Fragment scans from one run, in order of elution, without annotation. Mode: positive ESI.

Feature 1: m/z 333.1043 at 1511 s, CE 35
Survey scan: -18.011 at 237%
135.0558,0.05  223.0953,0.19  231.1795,0.06  250.2672,0.04  273.1105,0.10  274.8693,0.18  276.8258,0.07  285.2154,0.05  287.2430,0.80  289.1134,0.33  292.0023,0.06  300.0009,0.05  301.0029,0.08  304.0688,0.28  304.8133,0.30  305.9204,0.42  307.8606,1.00  312.1568,0.28  315.1092,0.12  315.9739,0.06  317.2349,0.54  318.0432,0.93  319.0660,0.06  323.8568,0.09  324.8524,0.48  325.7637,0.25  329.9235,0.06  330.9500,0.05

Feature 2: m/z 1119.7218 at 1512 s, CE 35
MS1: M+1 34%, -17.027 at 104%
633.4973,0.57  957.8872,1.00  1025.2191,0.75  1028.4856,0.64

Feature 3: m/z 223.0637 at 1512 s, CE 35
207.0739,1.00  209.0862,0.07

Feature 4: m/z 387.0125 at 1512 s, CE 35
337.9998,0.11  339.0318,0.21  340.0320,0.10  350.0686,0.68  351.0554,0.47  352.2570,0.04  353.0748,0.72  354.0638,0.59  355.0173,0.44  355.9617,0.31  356.7968,0.04  367.7722,0.63  368.8427,0.34  370.1559,0.16  371.0009,1.00  371.9432,0.73  372.7788,0.04

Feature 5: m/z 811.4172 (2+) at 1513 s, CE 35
308.1865,0.04  456.1465,0.03  666.0767,0.19  667.1087,0.04  671.2233,0.02  680.1232,0.81  681.0578,0.13  722.6548,0.19  727.6577,0.05  728.5532,0.04  736.3072,0.87  737.0898,1.00  780.4797,0.03  788.1345,0.29  788.9049,0.08  793.2662,0.13  794.1639,0.06  801.8384,0.11  994.4415,0.06  995.4533,0.03  1065.4434,0.10  1066.5311,0.05  1164.5717,0.25  1165.5386,0.16  1166.4869,0.04  1221.5618,0.12  1222.6013,0.08  1223.5034,0.03

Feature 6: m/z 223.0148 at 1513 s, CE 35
207.0379,1.00  208.9627,0.08

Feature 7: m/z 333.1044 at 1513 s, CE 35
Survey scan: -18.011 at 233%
207.2456,0.09  221.1378,0.05  223.2200,0.04  225.1051,0.06  249.9230,0.30  273.3343,0.06  274.9011,0.08  277.1137,0.13  287.1223,0.58  289.0050,0.06  290.7087,0.14  291.9007,0.21  294.0835,0.06  300.3151,0.05  303.9097,0.32  305.0096,0.27  305.9321,0.27  306.8066,0.07  308.0332,0.78  310.2254,0.06  311.9394,0.07  315.1666,0.22  316.9703,0.11  317.9092,1.00  318.9410,0.13  324.7621,0.05  325.7798,0.25  329.6796,0.05

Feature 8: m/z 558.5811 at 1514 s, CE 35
433.9014,0.03  456.3646,0.12  462.3310,0.85  465.7916,0.11  466.4427,0.03  471.7124,1.00  496.9343,0.03  498.0091,0.04  503.1609,0.11  503.8171,0.07  509.1596,0.06  509.7825,0.04  537.6561,0.03  543.9689,0.08  546.6673,0.25  547.5432,0.09

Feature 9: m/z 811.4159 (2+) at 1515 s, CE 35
308.2219,0.03  456.2128,0.02  666.0598,0.11  667.0120,0.03  680.0986,0.49  681.0290,0.10  722.5988,0.13  723.4252,0.03  727.7093,0.04  728.5287,0.03  736.5936,1.00  737.4864,0.19  787.8278,0.10  788.6332,0.10  793.1821,0.07  794.0267,0.06  801.6203,0.06  994.4068,0.04  995.5173,0.02  1065.4740,0.07  1066.5121,0.05  1164.5620,0.17  1165.5995,0.09  1166.6912,0.03  1221.5430,0.06  1222.5942,0.05

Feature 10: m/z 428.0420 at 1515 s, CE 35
278.1703,0.05  279.1475,0.04  352.3780,0.03  353.1876,0.02  367.8156,0.04  381.0946,0.03  382.1809,0.02  384.8457,0.04  386.9746,0.02  395.2258,0.02  396.0038,0.05  397.0075,0.04  409.3641,0.10  410.1737,0.05  411.9079,1.00  413.0331,0.41

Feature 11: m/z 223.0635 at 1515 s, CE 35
207.0752,1.00  208.9978,0.08

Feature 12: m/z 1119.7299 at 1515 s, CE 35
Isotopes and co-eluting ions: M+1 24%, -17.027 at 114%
683.6013,1.00  1057.2097,0.33  1099.5898,0.57

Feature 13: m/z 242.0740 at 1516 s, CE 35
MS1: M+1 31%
93.0485,0.03  98.1371,0.06  107.1243,0.11  156.0154,0.04  157.1922,0.33  158.1693,0.18  163.8914,0.15  168.1596,0.08  169.8530,0.05  179.0777,0.09  194.9749,0.08  196.1992,0.06  197.9706,0.28  200.9962,1.00  202.9461,0.09  203.9435,0.44  205.1332,0.08  206.0255,0.31  213.9064,0.29  218.7767,0.11  220.8114,0.14  221.9446,0.10  222.9871,0.28  224.0329,0.48  227.0441,0.14  227.7506,0.21  230.0535,0.10  233.1856,0.10

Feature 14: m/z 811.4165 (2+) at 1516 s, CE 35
308.1788,0.02  456.1868,0.03  666.0892,0.14  667.0808,0.04  679.7961,0.28  680.4932,0.29  681.5188,0.03  722.3654,0.06  723.1096,0.07  727.7615,0.05  736.5432,1.00  737.5798,0.23  787.8572,0.11  788.6070,0.14  793.1148,0.08  794.0387,0.04  801.6386,0.07  994.3723,0.04  995.4487,0.03  1065.5413,0.08  1066.5563,0.03  1164.5308,0.17  1165.5618,0.09  1166.7234,0.03  1221.6188,0.07  1222.6531,0.06  1223.5950,0.02

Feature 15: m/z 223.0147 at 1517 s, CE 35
207.0271,1.00  208.9441,0.07

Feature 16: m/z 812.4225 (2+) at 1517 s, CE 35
308.2455,0.04  666.2401,0.08  667.0469,0.12  680.1672,0.22  681.0649,0.64  682.0320,0.06  722.9555,0.07  723.6673,0.16  728.5711,0.10  736.7153,0.34  737.3488,1.00  738.0195,0.68  788.8513,0.15  789.4848,0.22  794.0648,0.09  794.7657,0.07  795.4406,0.04  802.7697,0.08  995.4232,0.04  1066.4575,0.06  1067.4272,0.09  1164.4252,0.05  1165.5419,0.12  1166.5410,0.20  1167.6560,0.10  1222.6179,0.05  1223.5283,0.08  1224.5310,0.04

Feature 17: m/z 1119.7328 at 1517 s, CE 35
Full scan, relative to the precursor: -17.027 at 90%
439.1689,0.41  1071.9944,1.00  1091.6659,0.49

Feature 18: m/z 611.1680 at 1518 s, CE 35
174.1411,0.02  195.0650,0.13  196.1327,0.05  223.9231,0.03  236.0419,0.04  237.2459,0.04  337.2144,0.03  365.1835,0.06  366.2930,0.12  368.2416,0.04  369.2401,0.09  380.3911,0.02  397.2793,0.41  398.2939,0.98  399.3443,0.15  436.1420,0.06  437.2009,0.14  438.2957,0.04  448.2014,0.45  449.2488,1.00  450.2458,0.13  561.3250,0.03  577.5854,0.03  578.2862,0.28  579.2488,0.06  592.2826,0.03  593.2784,0.03

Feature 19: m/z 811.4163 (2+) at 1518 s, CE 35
308.3120,0.03  538.4227,0.02  665.7659,0.06  666.5518,0.07  671.2180,0.02  680.0848,0.49  681.0305,0.09  722.6665,0.13  727.6407,0.04  736.5968,1.00  737.4952,0.21  788.0720,0.19  789.0660,0.05  793.1834,0.07  793.9722,0.03  801.8102,0.08  994.5139,0.03  1065.4924,0.09  1066.5818,0.03  1164.5693,0.17  1165.5707,0.10  1166.6046,0.03  1221.5706,0.07  1222.6364,0.03

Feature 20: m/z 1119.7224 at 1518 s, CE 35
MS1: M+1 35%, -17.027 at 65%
988.1853,1.00

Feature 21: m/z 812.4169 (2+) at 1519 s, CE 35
666.2930,0.05  666.9221,0.06  667.6190,0.03  680.1948,0.18  681.0388,0.34  682.0688,0.03  723.3274,0.10  723.9415,0.03  728.6897,0.04  737.2401,1.00  738.0541,0.21  789.0324,0.20  790.0377,0.02  793.6337,0.03  794.5497,0.06  802.6937,0.10  995.4517,0.03  996.4121,0.02  1066.5171,0.04  1067.4908,0.04  1164.5300,0.04  1165.5538,0.08  1166.5435,0.12  1167.5275,0.04  1222.5706,0.03  1223.5558,0.04

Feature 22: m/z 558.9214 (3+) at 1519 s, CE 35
456.4785,0.08  461.8054,0.12  462.4555,0.75  464.9984,0.02  465.8387,0.16  471.7596,1.00  497.1964,0.04  498.1378,0.02  503.1149,0.12  503.7155,0.10  509.3809,0.06  537.4459,0.04  540.9323,0.02  543.7386,0.09  546.1663,0.05  546.7897,0.17  547.4476,0.06  583.3212,0.04  680.3078,0.02  697.7440,0.05  706.9178,0.05

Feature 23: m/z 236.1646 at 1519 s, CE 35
86.0947,0.55  87.1035,0.31  151.1579,0.07  166.0763,1.00  221.1187,0.03

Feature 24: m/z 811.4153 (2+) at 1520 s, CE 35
308.2144,0.04  456.2507,0.04  538.1861,0.03  666.0331,0.22  666.9078,0.05  680.0976,0.83  681.1252,0.13  722.6472,0.23  727.3078,0.04  728.0440,0.09  736.3063,0.96  737.0152,1.00  737.9940,0.06  780.2980,0.03  788.1358,0.26  788.9883,0.07  792.7629,0.04  793.5439,0.18  801.7138,0.09  994.4572,0.04  995.5002,0.03  1065.4126,0.13  1066.4846,0.08  1164.5503,0.27  1165.5659,0.18  1166.6036,0.03  1221.5625,0.14  1222.5281,0.06

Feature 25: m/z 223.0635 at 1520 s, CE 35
207.0199,1.00  208.9480,0.07

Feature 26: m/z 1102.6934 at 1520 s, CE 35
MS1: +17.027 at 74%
339.2452,0.09  357.4004,0.04  372.1038,0.05  485.3303,0.20  486.2784,0.21  487.2900,0.05  504.2559,0.07  505.2546,0.04  515.2608,0.05  598.3102,0.04  607.4045,0.15  608.4452,0.08  633.2901,0.05  647.2798,0.30  648.2950,0.31  665.2584,0.93  666.3600,1.00  746.4324,0.06  834.4956,0.08  876.4468,0.05  892.3490,0.11  893.2747,0.05  971.4535,0.11  1043.7157,0.10  1044.5570,0.24  1074.5657,0.06  1083.8013,0.14  1084.6158,0.53

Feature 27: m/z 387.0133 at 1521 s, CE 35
338.0725,0.12  339.0391,0.22  339.9988,0.15  350.0295,0.65  351.0177,0.73  352.2652,0.05  353.0841,0.73  354.0787,0.86  355.0133,0.45  355.9318,0.48  356.7518,0.05  357.8194,0.02  367.7755,0.63  368.7666,0.60  370.4395,0.32  371.1364,1.00  371.9852,0.89  372.8394,0.05  373.7437,0.04

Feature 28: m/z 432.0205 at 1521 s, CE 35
342.7704,0.02  343.3887,0.03  385.2168,0.05  388.3344,0.02  399.0299,0.61  400.0852,0.46  413.1120,0.44  414.2396,0.51  415.1005,1.00  416.0093,0.64  422.9315,0.04

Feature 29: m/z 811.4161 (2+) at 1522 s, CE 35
308.1978,0.03  439.1857,0.02  456.2006,0.02  538.3192,0.02  666.0291,0.12  667.0606,0.04  680.0718,0.53  681.0276,0.11  722.6290,0.13  723.5292,0.02  727.8826,0.03  736.5806,1.00  737.5040,0.20  788.0963,0.20  788.9501,0.06  792.8144,0.03  793.6306,0.08  801.3338,0.02  802.1565,0.06  994.5939,0.04  1065.5179,0.07  1066.5522,0.05  1164.5626,0.16  1165.5525,0.10  1166.5648,0.03  1221.6572,0.05  1222.5889,0.04

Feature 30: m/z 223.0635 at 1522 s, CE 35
207.0221,1.00  208.9908,0.08

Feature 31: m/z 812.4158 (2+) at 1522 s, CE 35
308.1795,0.02  666.5272,0.12  667.5528,0.04  671.9408,0.02  680.1920,0.21  681.0361,0.35  682.0115,0.04  722.6998,0.03  723.6055,0.13  728.7184,0.06  737.1995,1.00  738.0334,0.21  789.0462,0.22  793.8158,0.04  794.5726,0.09  802.6227,0.08  994.4126,0.02  995.4302,0.02  996.4648,0.02  1065.4551,0.02  1066.5942,0.05  1067.5884,0.04  1164.5553,0.05  1165.5667,0.10  1166.5900,0.11  1167.5352,0.04  1222.6350,0.03  1223.6190,0.06

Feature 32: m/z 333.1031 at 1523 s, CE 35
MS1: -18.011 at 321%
223.1320,0.08  237.1331,0.05  239.7387,0.04  250.1787,0.18  250.8651,0.04  258.7155,0.05  264.0469,0.02  273.1964,0.04  274.9916,0.03  276.8754,0.05  281.1830,0.09  287.1592,0.59  289.1000,0.05  291.9810,0.06  301.0765,0.05  303.9366,0.28  304.8277,0.11  305.9121,0.23  307.9683,0.62  309.9409,0.02  314.9291,0.31  316.9012,0.12  318.0007,1.00  323.7009,0.03  324.7318,0.13  325.8486,0.21  329.9182,0.07

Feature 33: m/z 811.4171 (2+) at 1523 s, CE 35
308.1663,0.03  456.3066,0.04  666.0911,0.21  666.9390,0.06  679.8199,0.32  680.5445,0.48  681.5441,0.04  722.6661,0.22  723.6300,0.05  727.6779,0.08  736.3292,0.91  737.0407,1.00  738.0315,0.07  788.1021,0.31  789.0613,0.07  793.2807,0.16  794.2050,0.05  801.6589,0.06  994.5383,0.04  995.5440,0.04  1065.5168,0.10  1066.6522,0.05  1164.5322,0.28  1165.5565,0.19  1166.5178,0.06  1221.5818,0.08  1222.4867,0.06  1223.6847,0.05

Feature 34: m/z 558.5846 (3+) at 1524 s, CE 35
456.4240,0.14  462.4239,1.00  465.6791,0.20  471.1316,0.14  471.7707,0.96  496.9890,0.03  497.9727,0.06  502.9681,0.04  503.6031,0.17  509.3889,0.07  528.5031,0.03  537.5431,0.06  543.8906,0.11  546.4879,0.12  547.1943,0.21  583.4291,0.04  609.4986,0.02  680.3650,0.03  693.0493,0.04  698.3391,0.05  706.9654,0.08  763.2865,0.02

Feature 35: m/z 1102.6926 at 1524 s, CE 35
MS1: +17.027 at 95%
339.3139,0.06  340.3175,0.05  357.1902,0.03  391.2872,0.06  485.2694,0.15  486.1874,0.16  487.1197,0.08  504.2278,0.03  514.2708,0.04  515.2391,0.04  607.2774,0.09  608.3467,0.08  633.4792,0.03  647.3096,0.21  648.4274,0.28  665.2850,0.71  666.3798,1.00  746.3414,0.06  835.4052,0.04  891.4130,0.03  892.2612,0.07  893.2947,0.14  971.6315,0.04  989.5415,0.05  1043.6582,0.04  1044.4688,0.26  1074.4150,0.03  1084.6409,0.37

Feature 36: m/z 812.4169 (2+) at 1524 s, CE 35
666.6991,0.11  667.4667,0.04  680.2142,0.19  680.9965,0.44  681.9769,0.04  723.2499,0.12  724.1907,0.04  728.6022,0.05  736.7407,0.34  737.5545,1.00  738.5258,0.06  788.8375,0.17  789.5069,0.12  794.2673,0.08  795.0095,0.04  802.7020,0.07  995.3984,0.02  1065.4336,0.02  1066.5583,0.06  1067.5394,0.05  1164.4819,0.05  1165.5444,0.09  1166.5731,0.13  1167.5896,0.05  1222.5764,0.04  1223.5645,0.05

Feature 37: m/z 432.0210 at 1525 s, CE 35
385.1798,0.03  386.1022,0.02  399.0329,0.54  400.0439,0.47  410.8346,0.02  413.0883,0.37  414.0826,0.37  414.9780,1.00  415.9692,0.77  422.9266,0.04

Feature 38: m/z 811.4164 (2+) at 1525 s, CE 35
308.1937,0.03  665.8120,0.07  666.6057,0.06  671.2221,0.03  680.0942,0.48  681.0469,0.09  722.6165,0.10  723.5464,0.02  728.0352,0.07  736.6029,1.00  737.4526,0.17  788.1560,0.17  788.9222,0.05  793.3211,0.07  793.9932,0.04  801.7169,0.06  802.6384,0.02  994.4133,0.05  1065.5128,0.07  1066.5398,0.05  1164.5652,0.15  1165.5287,0.11  1166.5597,0.03  1221.6154,0.06  1222.5973,0.05

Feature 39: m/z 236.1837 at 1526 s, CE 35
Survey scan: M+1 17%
86.0725,0.60  151.1263,0.08  166.0478,1.00  221.1851,0.05

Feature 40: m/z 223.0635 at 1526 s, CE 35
207.0530,1.00  209.0206,0.08

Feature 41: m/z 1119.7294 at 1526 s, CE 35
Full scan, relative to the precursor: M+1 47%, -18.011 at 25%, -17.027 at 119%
667.0476,1.00  1046.6196,0.69

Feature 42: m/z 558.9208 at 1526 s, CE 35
456.2839,0.10  457.1432,0.03  461.8419,0.07  462.4750,0.80  465.2292,0.02  465.9669,0.12  471.1473,0.10  471.8760,1.00  496.9480,0.04  497.8824,0.05  503.3661,0.19  509.4236,0.08  537.5349,0.04  541.0403,0.02  543.3980,0.05  544.0069,0.07  546.1749,0.02  547.0160,0.26

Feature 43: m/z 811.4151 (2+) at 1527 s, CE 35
308.2352,0.02  456.2968,0.02  538.3349,0.02  665.8387,0.07  666.5248,0.09  680.0799,0.47  681.0457,0.10  722.6481,0.13  723.5519,0.03  727.4819,0.03  728.1915,0.05  736.5957,1.00  737.5104,0.22  780.2382,0.02  788.1519,0.22  789.0917,0.05  793.2228,0.07  793.9948,0.04  801.6967,0.07  994.5029,0.04  1065.4785,0.06  1066.5280,0.06  1164.5503,0.18  1165.5631,0.10  1166.5537,0.03  1221.6241,0.08  1222.7104,0.04  1223.6276,0.02

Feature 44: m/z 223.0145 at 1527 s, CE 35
207.0748,1.00  209.0260,0.08

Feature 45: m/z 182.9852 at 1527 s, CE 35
142.0218,1.00  159.8643,0.02

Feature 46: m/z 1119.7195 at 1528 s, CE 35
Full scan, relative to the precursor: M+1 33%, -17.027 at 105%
962.7476,0.53  973.6318,0.33  1032.5352,0.16  1064.3799,0.70  1066.3265,1.00

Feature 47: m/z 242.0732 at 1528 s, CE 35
109.1009,0.14  124.8544,0.02  129.9875,0.05  132.9592,0.04  141.0118,0.08  157.1213,0.10  160.0180,0.06  166.0003,0.23  171.1996,0.22  184.0636,0.03  185.2172,0.61  197.0643,0.04  198.1142,0.02  199.9684,0.16  201.0535,1.00  204.0237,0.05  205.0787,0.32  206.0450,0.06  212.7574,0.06  214.0638,0.37  221.1022,0.51  223.1180,0.58  224.1805,0.38  225.0666,0.20

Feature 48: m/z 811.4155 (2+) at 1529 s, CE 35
308.1900,0.03  456.2814,0.03  666.0511,0.17  666.8912,0.05  671.2552,0.05  679.8065,0.39  680.4793,0.41  681.4294,0.04  722.4384,0.07  723.0435,0.16  728.0437,0.07  736.3613,1.00  737.0473,0.89  737.9677,0.05  788.1484,0.26  789.0458,0.06  793.2490,0.11  794.4664,0.03  801.7120,0.08  994.4517,0.06  995.4915,0.04  1065.4548,0.12  1066.5079,0.05  1164.5671,0.26  1165.5363,0.12  1166.6260,0.04  1221.6261,0.10  1222.7014,0.05

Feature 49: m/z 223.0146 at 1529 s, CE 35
207.0293,1.00  209.0624,0.07

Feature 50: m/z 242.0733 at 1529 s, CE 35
72.0874,0.08  135.0641,0.08  140.0542,0.08  155.1910,0.17  156.9735,0.18  168.1160,0.10  169.9806,0.10  173.0999,0.04  181.2096,0.05  185.1918,0.20  199.0234,0.09  200.9167,1.00  202.8598,0.08  204.0751,0.14  205.0379,0.20  205.8756,0.19  208.1027,0.04  209.0592,0.30  210.0866,0.09  211.2446,0.23  212.2714,0.07  213.1172,0.20  218.9207,0.28  220.8929,0.03  224.1910,0.50

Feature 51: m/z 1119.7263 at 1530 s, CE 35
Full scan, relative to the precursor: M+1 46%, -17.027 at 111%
834.4542,1.00

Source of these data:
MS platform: LTQ-FT (Thermo Fisher Scientific)
Sample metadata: blank injection
Project: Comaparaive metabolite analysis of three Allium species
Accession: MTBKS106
